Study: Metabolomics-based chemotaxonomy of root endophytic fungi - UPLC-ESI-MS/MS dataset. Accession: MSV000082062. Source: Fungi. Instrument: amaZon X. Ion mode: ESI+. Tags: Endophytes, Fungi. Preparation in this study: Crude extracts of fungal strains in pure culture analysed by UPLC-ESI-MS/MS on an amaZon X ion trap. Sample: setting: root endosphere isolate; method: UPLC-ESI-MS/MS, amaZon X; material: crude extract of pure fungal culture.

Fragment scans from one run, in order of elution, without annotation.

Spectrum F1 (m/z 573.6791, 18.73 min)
	mz 536.518 abund 9
	mz 535.400 abund 8
	mz 534.985 abund 13
	mz 534.336 abund 7
	mz 533.951 abund 11
	mz 533.598 abund 10
	mz 533.149 abund 7
	mz 532.555 abund 15
	mz 532.178 abund 12
	mz 528.749 abund 10
	mz 528.269 abund 9
	mz 527.727 abund 100
	mz 526.775 abund 8
	mz 525.785 abund 34
	mz 514.704 abund 10
	mz 514.354 abund 8
	mz 513.701 abund 78
	mz 511.739 abund 20

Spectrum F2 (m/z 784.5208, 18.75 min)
	mz 782.752 abund 59
	mz 766.409 abund 25
	mz 765.485 abund 26
	mz 764.607 abund 25
	mz 755.653 abund 31
	mz 744.265 abund 25
	mz 738.455 abund 46
	mz 738.061 abund 35
	mz 737.744 abund 34
	mz 737.489 abund 36
	mz 736.965 abund 39
	mz 736.499 abund 56
	mz 725.395 abund 27
	mz 724.506 abund 32
	mz 723.965 abund 100
	mz 723.618 abund 28
	mz 699.894 abund 28
	mz 684.795 abund 24

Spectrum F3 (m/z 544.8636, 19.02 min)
	mz 522.761 abund 40
	mz 521.094 abund 27
	mz 520.729 abund 38
	mz 518.207 abund 23
	mz 517.573 abund 32
	mz 517.034 abund 35
	mz 516.702 abund 49
	mz 515.687 abund 23
	mz 503.032 abund 25
	mz 499.794 abund 61
	mz 499.182 abund 34
	mz 498.716 abund 100
	mz 498.079 abund 23
	mz 485.146 abund 45
	mz 483.886 abund 26
	mz 483.271 abund 30
	mz 362.897 abund 26
	mz 361.849 abund 58

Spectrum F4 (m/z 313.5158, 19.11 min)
	mz 295.176 abund 28
	mz 257.205 abund 60
	mz 253.865 abund 16
	mz 239.143 abund 19
	mz 220.259 abund 24
	mz 187.145 abund 24
	mz 165.137 abund 27
	mz 151.054 abund 55
	mz 148.959 abund 31
	mz 137.033 abund 28
	mz 135.084 abund 33
	mz 130.990 abund 18
	mz 123.108 abund 88
	mz 121.083 abund 25
	mz 112.838 abund 22
	mz 111.072 abund 35
	mz 109.132 abund 100
	mz 103.048 abund 32

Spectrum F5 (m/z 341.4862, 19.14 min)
	mz 323.179 abund 90
	mz 322.740 abund 32
	mz 322.230 abund 28
	mz 319.869 abund 37
	mz 314.178 abund 57
	mz 296.238 abund 26
	mz 295.769 abund 33
	mz 285.231 abund 100
	mz 284.233 abund 44
	mz 267.218 abund 43
	mz 249.274 abund 33
	mz 178.959 abund 27
	mz 173.205 abund 34
	mz 149.094 abund 29
	mz 137.142 abund 50
	mz 125.053 abund 44
	mz 111.081 abund 46
	mz 109.106 abund 89

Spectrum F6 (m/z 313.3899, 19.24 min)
	mz 307.023 abund 29
	mz 305.214 abund 32
	mz 291.334 abund 29
	mz 289.692 abund 23
	mz 269.783 abund 29
	mz 266.937 abund 43
	mz 258.152 abund 29
	mz 257.202 abund 90
	mz 253.929 abund 37
	mz 239.153 abund 35
	mz 201.140 abund 31
	mz 173.142 abund 37
	mz 165.100 abund 24
	mz 139.145 abund 41
	mz 137.158 abund 24
	mz 123.089 abund 89
	mz 111.034 abund 36
	mz 109.107 abund 100

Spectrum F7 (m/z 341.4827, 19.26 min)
	mz 323.371 abund 36
	mz 322.958 abund 35
	mz 322.256 abund 33
	mz 319.924 abund 40
	mz 317.772 abund 33
	mz 314.156 abund 36
	mz 295.804 abund 52
	mz 294.840 abund 42
	mz 292.147 abund 36
	mz 285.346 abund 40
	mz 285.168 abund 87
	mz 281.959 abund 41
	mz 266.332 abund 46
	mz 218.084 abund 44
	mz 167.143 abund 37
	mz 150.977 abund 60
	mz 125.085 abund 45
	mz 109.128 abund 100

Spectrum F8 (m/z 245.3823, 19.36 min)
	mz 242.840 abund 9
	mz 227.137 abund 11
	mz 220.109 abund 13
	mz 217.115 abund 31
	mz 212.959 abund 9
	mz 204.941 abund 9
	mz 203.804 abund 32
	mz 187.132 abund 13
	mz 184.053 abund 15
	mz 175.036 abund 15
	mz 172.951 abund 100
	mz 163.104 abund 16
	mz 146.147 abund 8
	mz 133.115 abund 10
	mz 127.085 abund 19
	mz 120.119 abund 52
	mz 119.837 abund 15
	mz 118.987 abund 10

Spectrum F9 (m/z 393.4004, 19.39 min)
	mz 378.982 abund 33
	mz 377.438 abund 27
	mz 377.209 abund 41
	mz 376.300 abund 67
	mz 375.302 abund 36
	mz 371.357 abund 57
	mz 369.803 abund 50
	mz 351.398 abund 35
	mz 337.243 abund 48
	mz 335.203 abund 30
	mz 329.805 abund 55
	mz 323.115 abund 34
	mz 268.059 abund 100
	mz 267.112 abund 68
	mz 263.960 abund 37
	mz 251.264 abund 90
	mz 199.067 abund 46
	mz 159.084 abund 34
